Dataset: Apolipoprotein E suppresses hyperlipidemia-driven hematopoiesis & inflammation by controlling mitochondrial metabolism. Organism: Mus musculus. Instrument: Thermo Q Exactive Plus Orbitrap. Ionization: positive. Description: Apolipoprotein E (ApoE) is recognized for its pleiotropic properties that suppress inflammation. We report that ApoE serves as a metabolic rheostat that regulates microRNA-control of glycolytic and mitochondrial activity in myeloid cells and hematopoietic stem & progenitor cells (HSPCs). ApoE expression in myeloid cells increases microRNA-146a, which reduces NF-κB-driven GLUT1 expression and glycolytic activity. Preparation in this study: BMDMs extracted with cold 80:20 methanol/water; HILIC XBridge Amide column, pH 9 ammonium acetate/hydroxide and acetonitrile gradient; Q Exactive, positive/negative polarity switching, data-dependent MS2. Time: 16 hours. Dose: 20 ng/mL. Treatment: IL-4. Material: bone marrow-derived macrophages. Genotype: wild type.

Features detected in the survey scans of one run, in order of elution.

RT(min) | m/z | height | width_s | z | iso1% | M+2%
4.52 | 201.112 | 6.3e5 | 36 | 1 | 12 | -
4.52 | 232.154 | 6.3e5 | 45 | - | - | -
4.52 | 293.896 | 2.4e5 | 54 | - | - | -
4.52 | 228.196 | 2.2e5 | 51 | - | - | -
4.52 | 410.821 | 2.2e5 | 54 | - | - | -
4.52 | 255.159 | 1.8e5 | 47 | - | - | -
4.52 | 241.180 | 1.6e5 | 56 | - | - | -
4.52 | 218.175 | 1.4e5 | 54 | - | - | -
4.52 | 195.137 | 1.4e5 | 42 | - | - | -
4.52 | 222.149 | 1.3e5 | 103 | - | - | -
4.52 | 271.154 | 1.3e5 | 52 | - | - | -
4.52 | 84.057 | 1.2e5 | 19 | - | - | -
4.52 | 190.107 | 1.1e5 | 44 | - | - | -
4.52 | 187.061 | 1.1e5 | 49 | - | - | -
4.52 | 292.175 | 1.0e5 | 46 | - | - | -
4.52 | 255.063 | 1.0e5 | 41 | - | - | -
4.52 | 296.116 | 9.8e4 | 37 | - | - | -
4.52 | 308.116 | 9.5e4 | 61 | - | - | -
4.52 | 102.091 | 9.5e4 | 54 | - | - | -
4.52 | 304.061 | 8.7e4 | 52 | - | - | -
4.52 | 327.841 | 7.8e4 | 44 | - | - | -
4.52 | 248.185 | 7.7e4 | 17 | - | - | -
4.55 | 240.866 | 3.5e5 | 57 | - | - | -
4.55 | 310.131 | 3.4e5 | 49 | - | - | -
4.55 | 274.165 | 2.8e5 | 51 | - | - | -
4.55 | 260.149 | 2.7e5 | 47 | - | - | -
4.55 | 194.118 | 1.6e5 | 66 | - | - | -
4.55 | 302.196 | 1.5e5 | 57 | - | - | -
4.55 | 192.944 | 1.3e5 | 54 | - | - | -
4.55 | 511.772 | 1.2e5 | 51 | - | - | -
4.55 | 495.798 | 1.0e5 | 47 | - | - | -
4.55 | 243.123 | 1.0e5 | 41 | - | - | -
4.55 | 139.050 | 9.0e4 | 46 | - | - | -
4.55 | 259.190 | 8.7e4 | 46 | - | - | -
4.55 | 200.164 | 7.3e4 | 12 | - | - | -
4.58 | 172.097 | 6.3e5 | 46 | - | - | -
4.58 | 296.043 | 2.8e5 | 31 | - | - | -
4.58 | 128.071 | 2.6e5 | 107 | - | - | -
4.58 | 69.045 | 2.2e5 | 59 | - | - | -
4.58 | 166.086 | 1.6e5 | 107 | - | - | -
4.58 | 298.042 | 1.4e5 | 29 | - | - | -
4.58 | 158.081 | 1.3e5 | 35 | - | - | -
4.58 | 260.160 | 1.3e5 | 42 | - | - | -
4.58 | 202.107 | 1.3e5 | 47 | - | - | -
4.58 | 238.043 | 1.3e5 | 37 | - | - | -
4.58 | 279.093 | 1.2e5 | 119 | - | - | -
4.58 | 275.094 | 1.1e5 | 39 | - | - | -
4.58 | 127.086 | 1.1e5 | 69 | - | - | -
4.58 | 223.015 | 9.3e4 | 27 | - | - | -
4.58 | 200.092 | 8.4e4 | 46 | - | - | -
4.58 | 207.124 | 8.0e4 | 44 | - | - | -
4.58 | 225.112 | 7.5e4 | 34 | - | - | -
4.58 | 113.071 | 7.3e4 | 51 | - | - | -
4.60 | 208.918 | 4.8e5 | 59 | - | - | -
4.60 | 325.843 | 3.1e5 | 57 | - | - | -
4.60 | 213.148 | 2.2e5 | 34 | - | - | -
4.60 | 189.058 | 2.1e5 | 29 | - | - | -
4.60 | 97.076 | 2.0e5 | 109 | - | - | -
4.60 | 221.017 | 2.0e5 | 29 | - | - | -
4.60 | 440.993 | 2.0e5 | 32 | - | - | -
4.60 | 420.056 | 1.6e5 | 37 | - | - | -
4.60 | 131.081 | 1.4e5 | 69 | - | - | -
4.60 | 123.084 | 1.4e5 | 52 | - | - | -
4.60 | 426.795 | 1.3e5 | 54 | - | - | -
4.60 | 262.128 | 1.1e5 | 35 | - | - | -
4.60 | 442.991 | 1.1e5 | 32 | - | - | -
4.60 | 197.094 | 8.5e4 | 36 | - | - | -
4.60 | 246.134 | 8.2e4 | 37 | - | - | -
4.60 | 245.138 | 8.2e4 | 39 | - | - | -
4.60 | 232.118 | 7.9e4 | 30 | - | - | -
4.63 | 159.076 | 3.2e5 | 26 | - | - | -
4.63 | 166.097 | 7.3e4 | 36 | - | - | -
4.66 | 243.134 | 3.7e5 | 41 | - | - | -
4.66 | 155.070 | 2.7e5 | 39 | - | - | -
4.66 | 230.139 | 9.2e4 | 49 | - | - | -
4.66 | 381.168 | 8.7e4 | 52 | - | - | -
4.66 | 226.107 | 8.4e4 | 47 | - | - | -
4.66 | 141.055 | 7.8e4 | 25 | - | - | -
4.69 | 141.913 | 2.4e5 | 64 | - | - | -
4.69 | 276.180 | 1.7e5 | 52 | - | - | -
4.69 | 231.159 | 9.2e4 | 42 | - | - | -
4.69 | 314.171 | 7.9e4 | 53 | - | - | -
4.75 | 111.055 | 1.9e5 | 42 | - | - | -
4.75 | 355.063 | 1.4e5 | 15 | - | - | -
4.75 | 216.159 | 1.3e5 | 29 | - | - | -
4.75 | 239.165 | 1.0e5 | 29 | - | - | -
4.75 | 123.080 | 8.5e4 | 56 | - | - | -
4.78 | 139.915 | 1.6e6 | 64 | - | - | -
4.78 | 123.941 | 1.1e6 | 64 | - | - | -
4.78 | 274.201 | 4.7e5 | 52 | - | - | -
4.78 | 107.967 | 4.2e5 | 66 | - | - | -
4.78 | 351.158 | 3.4e5 | 56 | - | - | -
4.78 | 148.993 | 3.1e5 | 66 | - | - | -
4.78 | 346.331 | 2.8e5 | 61 | 1 | 26 | -
4.78 | 387.180 | 2.3e5 | 100 | - | - | -
4.78 | 237.110 | 2.3e5 | 86 | - | - | -
4.78 | 100.076 | 2.0e5 | 86 | - | - | -
4.78 | 199.108 | 1.7e5 | 114 | - | - | -
4.78 | 367.132 | 1.5e5 | 26 | - | - | -
4.78 | 253.141 | 1.3e5 | 51 | - | - | -
4.78 | 269.115 | 1.2e5 | 44 | - | - | -
4.78 | 293.190 | 8.9e4 | 10 | - | - | -
4.78 | 297.146 | 8.4e4 | 37 | - | - | -
4.78 | 242.864 | 7.9e4 | 52 | - | - | -
4.78 | 255.195 | 7.4e4 | 19 | - | - | -
4.80 | 79.029 | 6.2e5 | 119 | - | - | -
4.80 | 154.086 | 2.2e5 | 36 | - | - | -
4.80 | 210.052 | 1.6e5 | 57 | - | - | -
4.80 | 194.079 | 1.2e5 | 75 | - | - | -
4.80 | 434.312 | 8.0e4 | 57 | - | - | -
4.80 | 374.362 | 7.5e4 | 41 | - | - | -
4.80 | 281.136 | 7.4e4 | 19 | - | - | -
4.86 | 301.175 | 2.6e5 | 20 | - | - | -
4.86 | 445.232 | 1.8e5 | 68 | - | - | -
4.86 | 161.092 | 1.7e5 | 27 | - | - | -
4.86 | 301.187 | 1.7e5 | 51 | - | - | -
4.86 | 345.201 | 1.1e5 | 20 | - | - | -
4.86 | 317.207 | 1.1e5 | 36 | - | - | -
4.86 | 66.034 | 8.9e4 | 115 | - | - | -
4.86 | 281.079 | 8.6e4 | 41 | - | - | -
4.86 | 76.039 | 8.1e4 | 117 | - | - | -
4.86 | 372.347 | 7.9e4 | 27 | - | - | -
4.89 | 482.020 | 5.4e5 | 17 | 1 | 18 | 57
4.89 | 67.042 | 3.3e5 | 119 | - | - | -
4.89 | 217.129 | 2.2e5 | 39 | - | - | -
4.89 | 343.222 | 1.2e5 | 19 | - | - | -
4.89 | 359.253 | 7.3e4 | 27 | - | - | -
4.92 | 84.057 | 1.2e5 | 15 | - | - | -
4.92 | 357.238 | 8.4e4 | 27 | - | - | -
4.95 | 122.071 | 1.1e5 | 80 | - | - | -
4.95 | 109.076 | 8.6e4 | 105 | - | - | -
5.00 | 170.075 | 1.4e5 | 12 | - | - | -
5.00 | 409.183 | 1.1e5 | 34 | - | - | -
5.00 | 146.117 | 1.1e5 | 56 | - | - | -
5.00 | 407.292 | 9.2e4 | 19 | - | - | -
5.03 | 152.071 | 7.0e5 | 20 | 1 | 8 | -
5.03 | 94.053 | 3.1e5 | 122 | - | - | -
5.03 | 808.583 | 1.6e5 | 60 | 1 | 42 | -
5.03 | 134.060 | 1.4e5 | 22 | - | - | -
5.03 | 810.598 | 1.3e5 | 53 | - | - | -
5.03 | 453.209 | 1.1e5 | 32 | - | - | -
5.03 | 768.586 | 1.0e5 | 36 | - | - | -
5.03 | 349.183 | 9.8e4 | 39 | - | - | -
5.03 | 234.150 | 7.6e4 | 32 | - | - | -
5.06 | 760.582 | 3.0e5 | 48 | 1 | 44 | -
5.06 | 786.598 | 1.6e5 | 48 | 1 | 52 | -
5.06 | 724.526 | 1.3e5 | 39 | 1 | 45 | -
5.06 | 783.570 | 1.2e5 | 54 | 1 | 78 | -
5.06 | 758.567 | 1.2e5 | 46 | - | - | -
5.06 | 750.540 | 1.0e5 | 44 | - | - | -
5.06 | 794.602 | 9.2e4 | 51 | 1 | 59 | -
5.06 | 209.152 | 8.4e4 | 41 | - | - | -
5.06 | 228.232 | 8.2e4 | 85 | - | - | -
5.09 | 170.089 | 1.0e5 | 19 | - | - | -
5.09 | 208.140 | 7.9e4 | 19 | - | - | -
5.09 | 197.873 | 7.7e4 | 24 | - | - | -
5.09 | 187.119 | 7.6e4 | 37 | - | - | -
5.14 | 108.068 | 2.8e5 | 115 | - | - | -
5.14 | 782.567 | 2.3e5 | 61 | - | - | -
5.14 | 208.145 | 2.1e5 | 31 | - | - | -
5.14 | 210.158 | 1.7e5 | 46 | - | - | -
5.20 | 84.057 | 1.2e5 | 8 | - | - | -
5.23 | 266.173 | 1.7e5 | 22 | - | - | -
5.23 | 245.099 | 1.3e5 | 43 | - | - | -
5.23 | 315.087 | 7.5e4 | 66 | - | - | -
5.26 | 208.146 | 1.8e5 | 14 | - | - | -
5.26 | 400.342 | 1.3e5 | 36 | - | - | -
5.26 | 282.146 | 1.2e5 | 22 | - | - | -
5.26 | 156.845 | 1.1e5 | 46 | - | - | -
5.26 | 150.055 | 9.5e4 | 31 | - | - | -
5.26 | 176.071 | 7.3e4 | 29 | - | - | -
5.29 | 233.055 | 5.1e5 | 29 | - | - | -
5.29 | 81.988 | 4.3e5 | 70 | - | - | -
5.29 | 82.048 | 3.1e5 | 122 | - | - | -
5.29 | 140.871 | 1.3e5 | 39 | - | - | -
5.29 | 142.869 | 1.3e5 | 50 | - | - | -
5.29 | 96.064 | 1.1e5 | 105 | - | - | -
5.29 | 373.061 | 1.1e5 | 24 | - | - | -
5.29 | 129.066 | 7.3e4 | 49 | - | - | -
5.31 | 168.066 | 4.2e5 | 31 | - | - | -
5.31 | 838.555 | 2.0e5 | 12 | 1 | 46 | -
5.31 | 836.541 | 2.0e5 | 10 | 1 | 47 | -
5.31 | 331.061 | 1.2e5 | 37 | - | - | -
5.31 | 372.311 | 1.1e5 | 12 | - | - | -
5.31 | 357.087 | 1.0e5 | 19 | - | - | -
5.31 | 336.109 | 7.3e4 | 22 | - | - | -
5.34 | 281.090 | 3.2e5 | 72 | 1 | 14 | -
5.34 | 249.029 | 1.9e5 | 31 | - | - | -
5.34 | 812.542 | 1.8e5 | 10 | 1 | 53 | -
5.34 | 158.843 | 1.5e5 | 43 | - | - | -
5.34 | 840.569 | 9.1e4 | 14 | - | - | -
5.37 | 217.081 | 4.3e5 | 27 | - | - | -
5.37 | 295.094 | 8.8e4 | 41 | - | - | -
5.40 | 171.138 | 1.3e5 | 32 | - | - | -
5.43 | 265.116 | 1.8e5 | 65 | - | - | -
5.43 | 172.197 | 8.1e4 | 27 | - | - | -
5.43 | 170.110 | 8.0e4 | 27 | - | - | -
5.46 | 524.371 | 3.2e5 | 12 | 1 | 28 | -
5.46 | 171.155 | 2.5e5 | 29 | - | - | -
5.46 | 208.167 | 1.4e5 | 41 | - | - | -
5.46 | 84.057 | 1.1e5 | 9 | - | - | -
5.46 | 80.993 | 1.0e5 | 73 | - | - | -
5.46 | 235.013 | 9.2e4 | 43 | - | - | -
5.46 | 402.097 | 7.3e4 | 72 | - | - | -
5.49 | 171.140 | 3.3e5 | 21 | - | - | -
5.49 | 203.065 | 1.8e5 | 37 | - | - | -
5.49 | 171.159 | 1.7e5 | 29 | - | - | -
5.49 | 202.169 | 1.3e5 | 15 | - | - | -
5.49 | 171.123 | 1.1e5 | 20 | - | - | -
5.49 | 122.096 | 9.1e4 | 56 | - | - | -
5.49 | 544.339 | 9.1e4 | 14 | - | - | -
5.49 | 171.175 | 7.9e4 | 22 | - | - | -
5.51 | 522.355 | 2.1e5 | 10 | - | - | -
5.51 | 246.206 | 2.1e5 | 41 | - | - | -
5.51 | 331.204 | 1.4e5 | 15 | - | - | -
5.51 | 171.064 | 1.2e5 | 31 | - | - | -
5.51 | 265.179 | 8.8e4 | 24 | - | - | -
5.51 | 207.003 | 8.7e4 | 38 | - | - | -
5.51 | 301.285 | 7.5e4 | 7 | - | - | -
5.51 | 267.006 | 7.3e4 | 36 | - | - | -
5.54 | 496.339 | 6.4e5 | 10 | 1 | 25 | -
5.54 | 171.143 | 4.3e5 | 24 | - | - | -
5.54 | 199.999 | 2.4e5 | 75 | - | - | -
5.54 | 219.039 | 2.2e5 | 43 | - | - | -
5.54 | 438.297 | 1.5e5 | 9 | - | - | -
5.54 | 171.136 | 9.4e4 | 24 | - | - | -
5.54 | 161.993 | 8.4e4 | 39 | - | - | -
5.54 | 247.034 | 7.9e4 | 32 | - | - | -
5.54 | 265.165 | 7.6e4 | 48 | - | - | -
5.57 | 120.966 | 1.5e6 | 56 | - | - | -
5.57 | 136.940 | 1.1e6 | 58 | - | - | -
5.57 | 199.001 | 8.9e5 | 68 | - | - | -
5.57 | 146.019 | 6.0e5 | 58 | - | - | -
5.57 | 309.127 | 5.6e5 | 34 | - | - | -
5.57 | 154.123 | 4.7e5 | 27 | 1 | 11 | -
5.57 | 287.146 | 2.8e5 | 39 | - | - | -
5.57 | 211.119 | 1.7e5 | 33 | - | - | -
5.57 | 235.071 | 1.4e5 | 48 | - | - | -
5.57 | 377.267 | 1.4e5 | 15 | - | - | -
5.57 | 219.097 | 1.2e5 | 43 | - | - | -
5.57 | 251.077 | 1.2e5 | 49 | - | - | -
5.57 | 205.024 | 1.2e5 | 48 | - | - | -
5.57 | 158.165 | 1.1e5 | 90 | - | - | -
5.57 | 526.293 | 1.0e5 | 10 | - | - | -
5.57 | 247.004 | 8.7e4 | 43 | - | - | -
5.57 | 262.978 | 8.1e4 | 31 | - | - | -
5.57 | 185.059 | 8.1e4 | 24 | - | - | -
5.57 | 475.325 | 7.5e4 | 32 | - | - | -
5.57 | 289.033 | 7.4e4 | 46 | - | - | -
5.57 | 408.298 | 7.4e4 | 17 | - | - | -
5.60 | 104.992 | 1.5e6 | 48 | - | - | -
5.60 | 171.157 | 4.7e5 | 26 | - | - | -
5.60 | 172.146 | 4.5e5 | 26 | - | - | -
5.60 | 202.969 | 4.0e5 | 48 | - | - | -
5.60 | 186.995 | 3.6e5 | 36 | - | - | -
5.60 | 502.293 | 3.4e5 | 10 | 1 | 22 | -
5.60 | 218.943 | 3.0e5 | 44 | - | - | -
5.60 | 112.896 | 3.0e5 | 60 | - | - | -
5.60 | 206.027 | 1.9e5 | 48 | - | - | -
5.60 | 80.948 | 1.6e5 | 44 | - | - | -
5.60 | 482.324 | 1.3e5 | 10 | - | - | -
5.60 | 122.964 | 9.9e4 | 56 | - | - | -
5.60 | 482.360 | 9.9e4 | 9 | - | - | -
5.60 | 278.956 | 9.1e4 | 26 | - | - | -
5.60 | 121.974 | 8.9e4 | 31 | - | - | -
5.60 | 171.161 | 8.7e4 | 26 | - | - | -
5.63 | 138.938 | 1.6e5 | 58 | - | - | -
5.63 | 284.972 | 1.0e5 | 24 | - | - | -
5.63 | 114.893 | 1.0e5 | 55 | - | - | -
5.63 | 150.128 | 8.8e4 | 46 | - | - | -
5.68 | 95.060 | 1.5e6 | 34 | - | - | -
5.68 | 160.133 | 1.4e6 | 15 | 1 | 10 | -
5.68 | 171.142 | 4.5e5 | 27 | - | - | -
5.68 | 202.171 | 2.0e5 | 20 | - | - | -
5.68 | 202.188 | 1.4e5 | 19 | - | - | -
5.68 | 170.097 | 8.3e4 | 15 | - | - | -
5.68 | 202.193 | 7.8e4 | 21 | - | - | -
5.68 | 203.178 | 7.4e4 | 15 | - | - | -
5.71 | 200.997 | 3.2e5 | 70 | - | - | -
5.71 | 200.034 | 1.9e5 | 24 | - | - | -
5.71 | 181.108 | 1.5e5 | 32 | - | - | -
5.71 | 171.066 | 1.1e5 | 21 | - | - | -
5.71 | 171.235 | 1.1e5 | 22 | - | - | -
5.71 | 136.112 | 8.5e4 | 34 | - | - | -
5.74 | 190.144 | 5.7e5 | 21 | - | - | -
5.74 | 184.057 | 2.7e5 | 24 | - | - | -
5.77 | 708.569 | 1.1e5 | 9 | - | - | -
5.77 | 225.083 | 9.6e4 | 27 | - | - | -
5.77 | 669.920 | 9.4e4 | 10 | - | - | -
5.77 | 691.933 | 8.7e4 | 10 | - | - | -
5.80 | 656.303 | 3.3e5 | 9 | - | - | -
5.80 | 651.411 | 2.9e5 | 10 | - | - | -
5.80 | 680.873 | 2.8e5 | 12 | - | - | -
5.80 | 646.408 | 2.7e5 | 7 | 3 | 69 | -
5.80 | 675.758 | 2.3e5 | 9 | 3 | 75 | -
5.80 | 656.191 | 2.3e5 | 15 | 3 | 90 | -
5.80 | 641.516 | 2.1e5 | 7 | - | - | -
5.80 | 666.420 | 2.0e5 | 7 | - | - | -
5.80 | 641.628 | 2.0e5 | 9 | - | - | -
5.80 | 651.300 | 2.0e5 | 10 | - | - | -
5.80 | 661.195 | 2.0e5 | 10 | 3 | 65 | -
5.80 | 646.519 | 1.9e5 | 9 | - | - | -
5.80 | 686.430 | 1.9e5 | 7 | - | - | -
5.80 | 675.645 | 1.8e5 | 10 | 3 | 155 | -
5.80 | 656.080 | 1.8e5 | 9 | 3 | 145 | -
5.80 | 651.188 | 1.7e5 | 10 | 3 | 118 | -
5.80 | 660.972 | 1.6e5 | 10 | 3 | 116 | -
5.80 | 724.952 | 1.5e5 | 9 | 2 | 46 | -
5.80 | 690.321 | 1.5e5 | 12 | 3 | 198 | -
5.80 | 685.986 | 1.4e5 | 9 | - | - | -
5.80 | 752.466 | 1.4e5 | 12 | - | - | -
5.80 | 702.940 | 1.3e5 | 14 | - | - | -
5.80 | 671.312 | 1.3e5 | 10 | - | - | -
5.80 | 708.443 | 1.2e5 | 12 | - | - | -
5.80 | 730.704 | 1.1e5 | 12 | - | - | -
5.80 | 641.849 | 1.1e5 | 9 | - | - | -
5.80 | 747.090 | 1.1e5 | 14 | - | - | -
5.80 | 631.732 | 1.0e5 | 7 | - | - | -
5.80 | 651.633 | 1.0e5 | 10 | - | - | -
5.80 | 646.855 | 9.3e4 | 10 | - | - | -
5.80 | 656.637 | 9.2e4 | 9 | - | - | -
5.80 | 680.928 | 9.2e4 | 10 | - | - | -
5.80 | 708.695 | 8.9e4 | 7 | - | - | -
5.80 | 220.045 | 8.7e4 | 22 | - | - | -
5.80 | 763.850 | 8.7e4 | 12 | - | - | -
5.80 | 741.589 | 7.6e4 | 9 | - | - | -
5.83 | 641.005 | 3.7e5 | 9 | - | - | -
5.83 | 666.086 | 3.3e5 | 9 | - | - | -
5.83 | 690.432 | 3.2e5 | 12 | - | - | -
5.83 | 675.869 | 3.1e5 | 9 | - | - | -
5.83 | 695.437 | 3.1e5 | 7 | - | - | -
5.83 | 658.415 | 3.0e5 | 9 | - | - | -
5.83 | 705.109 | 2.9e5 | 7 | - | - | -
5.83 | 690.545 | 2.9e5 | 9 | - | - | -
5.83 | 685.763 | 2.8e5 | 10 | - | - | -
5.83 | 661.084 | 2.8e5 | 7 | 3 | 61 | -
5.83 | 670.978 | 2.7e5 | 10 | - | - | -
5.83 | 665.975 | 2.6e5 | 10 | 3 | 66 | -
5.83 | 700.328 | 2.6e5 | 9 | - | - | -
5.83 | 649.911 | 2.6e5 | 9 | - | - | -
5.83 | 654.213 | 2.6e5 | 10 | - | - | -
5.83 | 645.308 | 2.6e5 | 7 | - | - | -
5.83 | 654.013 | 2.5e5 | 5 | - | - | -
5.83 | 667.220 | 2.5e5 | 7 | - | - | -
5.83 | 636.402 | 2.4e5 | 7 | - | - | -
5.83 | 640.905 | 2.3e5 | 9 | 2 | 79 | -
5.83 | 680.651 | 2.3e5 | 7 | 3 | 72 | -
5.83 | 640.804 | 2.3e5 | 9 | - | - | -
5.83 | 649.611 | 2.3e5 | 9 | - | - | -
5.83 | 695.326 | 2.3e5 | 9 | 3 | 130 | -
5.83 | 685.542 | 2.2e5 | 10 | 3 | 87 | -
5.83 | 649.710 | 2.0e5 | 9 | - | - | -
5.83 | 710.224 | 2.0e5 | 9 | - | - | -
5.83 | 705.219 | 2.0e5 | 9 | - | - | -
5.83 | 715.003 | 1.9e5 | 10 | - | - | -
5.83 | 665.864 | 1.9e5 | 7 | 3 | 112 | -
5.83 | 670.867 | 1.9e5 | 12 | 3 | 103 | -
5.83 | 690.766 | 1.8e5 | 10 | - | - | -
5.83 | 695.213 | 1.8e5 | 7 | 3 | 132 | -
5.83 | 729.789 | 1.7e5 | 10 | - | - | -
5.83 | 700.217 | 1.7e5 | 10 | 3 | 100 | -
5.83 | 705.331 | 1.7e5 | 10 | - | - | -
5.83 | 719.895 | 1.7e5 | 9 | - | - | -
5.83 | 684.829 | 1.6e5 | 12 | - | - | -
5.83 | 670.756 | 1.6e5 | 9 | 3 | 186 | -
5.83 | 646.630 | 1.6e5 | 10 | - | - | -
5.83 | 715.114 | 1.6e5 | 17 | - | - | -
5.83 | 705.442 | 1.5e5 | 9 | - | - | -
5.83 | 693.735 | 1.5e5 | 9 | - | - | -
5.83 | 645.508 | 1.5e5 | 10 | - | - | -
5.83 | 700.106 | 1.5e5 | 9 | 3 | 119 | -
5.83 | 710.000 | 1.5e5 | 7 | - | - | -
5.83 | 632.099 | 1.4e5 | 7 | - | - | -
5.83 | 720.004 | 1.4e5 | 7 | - | - | -
5.83 | 636.502 | 1.4e5 | 7 | - | - | -
5.83 | 671.523 | 1.3e5 | 10 | 2 | 108 | -
5.83 | 734.681 | 1.3e5 | 7 | - | - | -
5.83 | 664.421 | 1.3e5 | 10 | - | - | -
5.83 | 685.131 | 1.3e5 | 7 | - | - | -
5.83 | 658.916 | 1.2e5 | 9 | - | - | -
5.83 | 695.770 | 1.2e5 | 10 | - | - | -
5.83 | 736.085 | 1.1e5 | 16 | - | - | -
5.83 | 739.571 | 1.1e5 | 9 | - | - | -
5.83 | 736.209 | 9.9e4 | 15 | - | - | -
5.83 | 700.661 | 8.8e4 | 9 | - | - | -
5.83 | 758.095 | 8.6e4 | 7 | - | - | -
5.83 | 785.742 | 8.2e4 | 9 | - | - | -
5.83 | 769.104 | 7.9e4 | 12 | - | - | -
5.83 | 669.796 | 7.8e4 | 7 | - | - | -
5.83 | 758.225 | 7.6e4 | 14 | - | - | -
5.83 | 668.415 | 7.5e4 | 10 | - | - | -
5.83 | 709.886 | 7.5e4 | 10 | - | - | -
5.83 | 791.240 | 7.5e4 | 10 | - | - | -
5.86 | 662.917 | 3.2e5 | 9 | - | - | -
5.86 | 658.516 | 3.2e5 | 9 | - | - | -
5.86 | 671.723 | 3.2e5 | 12 | - | - | -
5.86 | 667.321 | 2.8e5 | 10 | - | - | -
5.86 | 667.421 | 2.7e5 | 10 | - | - | -
5.86 | 676.025 | 2.7e5 | 7 | - | - | -
5.86 | 654.112 | 2.6e5 | 10 | - | - | -
